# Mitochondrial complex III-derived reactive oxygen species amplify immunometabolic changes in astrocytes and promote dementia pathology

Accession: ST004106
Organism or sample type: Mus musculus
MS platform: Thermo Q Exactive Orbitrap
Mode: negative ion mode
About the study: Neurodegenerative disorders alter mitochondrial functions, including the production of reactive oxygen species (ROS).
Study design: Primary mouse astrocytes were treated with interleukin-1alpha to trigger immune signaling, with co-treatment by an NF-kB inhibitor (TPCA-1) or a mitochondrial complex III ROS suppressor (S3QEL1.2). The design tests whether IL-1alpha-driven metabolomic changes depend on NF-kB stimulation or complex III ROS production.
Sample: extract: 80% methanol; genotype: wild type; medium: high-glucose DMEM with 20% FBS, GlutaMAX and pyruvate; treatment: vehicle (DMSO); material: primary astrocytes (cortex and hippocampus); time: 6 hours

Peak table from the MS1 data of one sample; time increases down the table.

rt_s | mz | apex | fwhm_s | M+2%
806 | 226.003 | 4.7e4 | 11 | -
807 | 246.062 | 2.5e5 | 23 | -
807 | 95.976 | 1.7e5 | 61 | -
807 | 182.046 | 4.5e4 | 55 | -
809 | 99.009 | 2.3e5 | 49 | -
809 | 432.856 | 6.6e4 | 19 | -
809 | 194.956 | 6.4e4 | 24 | -
809 | 300.942 | 4.5e4 | 11 | -
810 | 142.998 | 1.7e5 | 15 | -
810 | 275.088 | 9.6e4 | 14 | -
810 | 354.838 | 8.2e4 | 30 | -
810 | 200.986 | 6.5e4 | 16 | -
810 | 173.009 | 6.1e4 | 16 | -
810 | 272.924 | 5.1e4 | 33 | -
810 | 176.943 | 4.0e4 | 8 | -
810 | 315.879 | 4.0e4 | 19 | -
810 | 510.860 | 3.9e4 | 16 | -
811 | 193.953 | 1.9e5 | 30 | -
811 | 394.846 | 1.3e5 | 18 | -
811 | 352.890 | 1.1e5 | 24 | -
811 | 194.939 | 8.6e4 | 14 | -
813 | 412.869 | 3.8e5 | 55 | 10
813 | 412.882 | 3.7e5 | 25 | -
813 | 135.945 | 2.3e5 | 24 | -
813 | 287.995 | 1.1e5 | 35 | -
813 | 137.940 | 9.3e4 | 21 | -
813 | 96.973 | 8.2e4 | 42 | -
813 | 532.843 | 4.1e4 | 13 | -
813 | 378.886 | 4.0e4 | 53 | -
813 | 256.917 | 3.9e4 | 29 | -
814 | 236.903 | 2.7e5 | 26 | -
814 | 434.864 | 8.8e4 | 54 | -
814 | 256.910 | 7.1e4 | 21 | -
814 | 96.974 | 4.3e4 | 23 | -
814 | 370.989 | 3.9e4 | 11 | -
814 | 321.054 | 3.7e4 | 13 | -
815 | 273.013 | 2.4e5 | 13 | -
815 | 255.913 | 9.2e4 | 20 | -
815 | 352.849 | 5.7e4 | 59 | -
815 | 154.982 | 4.0e4 | 11 | -
815 | 332.890 | 3.8e4 | 25 | -
815 | 176.020 | 3.8e4 | 13 | -
816 | 274.872 | 3.6e5 | 62 | -
816 | 314.880 | 2.9e5 | 21 | -
816 | 332.980 | 6.7e4 | 10 | -
816 | 114.936 | 5.7e4 | 18 | -
816 | 272.019 | 5.3e4 | 13 | -
816 | 625.186 | 4.9e4 | 13 | -
818 | 182.997 | 2.0e5 | 16 | -
818 | 532.826 | 1.0e5 | 25 | -
818 | 454.838 | 4.7e4 | 54 | -
818 | 534.802 | 4.4e4 | 20 | -
818 | 552.802 | 4.2e4 | 15 | -
819 | 275.872 | 5.3e4 | 62 | -
819 | 172.098 | 3.7e4 | 214 | -
820 | 261.073 | 8.2e4 | 11 | -
820 | 445.016 | 5.1e4 | 14 | -
820 | 330.879 | 3.6e4 | 56 | -
821 | 342.929 | 2.2e5 | 25 | -
821 | 369.976 | 1.6e5 | 18 | -
821 | 361.029 | 7.5e4 | 13 | -
821 | 184.975 | 6.2e4 | 18 | -
824 | 402.010 | 3.0e5 | 15 | -
824 | 317.099 | 6.7e4 | 11 | -
824 | 116.983 | 4.5e4 | 67 | -
825 | 205.035 | 2.0e5 | 18 | -
825 | 338.066 | 1.1e5 | 11 | -
825 | 829.079 | 9.5e4 | 14 | -
825 | 158.910 | 9.3e4 | 9 | -
825 | 807.099 | 7.9e4 | 15 | -
825 | 404.053 | 4.8e4 | 53 | -
825 | 667.527 | 4.6e4 | 10 | -
826 | 709.121 | 4.9e5 | 15 | 12
826 | 306.067 | 3.4e5 | 14 | -
826 | 633.128 | 2.0e5 | 18 | -
826 | 731.102 | 1.3e5 | 16 | -
826 | 184.977 | 1.0e5 | 13 | -
826 | 102.056 | 8.6e4 | 296 | -
826 | 457.993 | 3.9e4 | 11 | -
826 | 247.166 | 3.8e4 | 20 | -
828 | 190.036 | 3.8e5 | 13 | -
828 | 247.057 | 5.5e4 | 13 | -
829 | 340.940 | 1.7e5 | 23 | -
829 | 586.059 | 7.3e4 | 15 | -
829 | 376.011 | 3.8e4 | 18 | -
830 | 287.963 | 4.9e4 | 18 | -
831 | 324.918 | 3.5e5 | 18 | -
831 | 284.911 | 3.2e5 | 16 | -
831 | 380.939 | 8.3e4 | 16 | -
831 | 94.030 | 8.2e4 | 302 | -
831 | 114.936 | 6.0e4 | 6 | -
831 | 402.896 | 5.7e4 | 23 | -
831 | 302.010 | 5.0e4 | 13 | -
833 | 306.908 | 2.3e5 | 18 | -
833 | 288.959 | 1.9e5 | 18 | -
833 | 281.969 | 1.1e5 | 19 | -
833 | 366.936 | 6.7e4 | 22 | -
833 | 394.924 | 6.6e4 | 13 | -
833 | 402.908 | 4.1e4 | 15 | -
834 | 226.942 | 4.2e5 | 18 | -
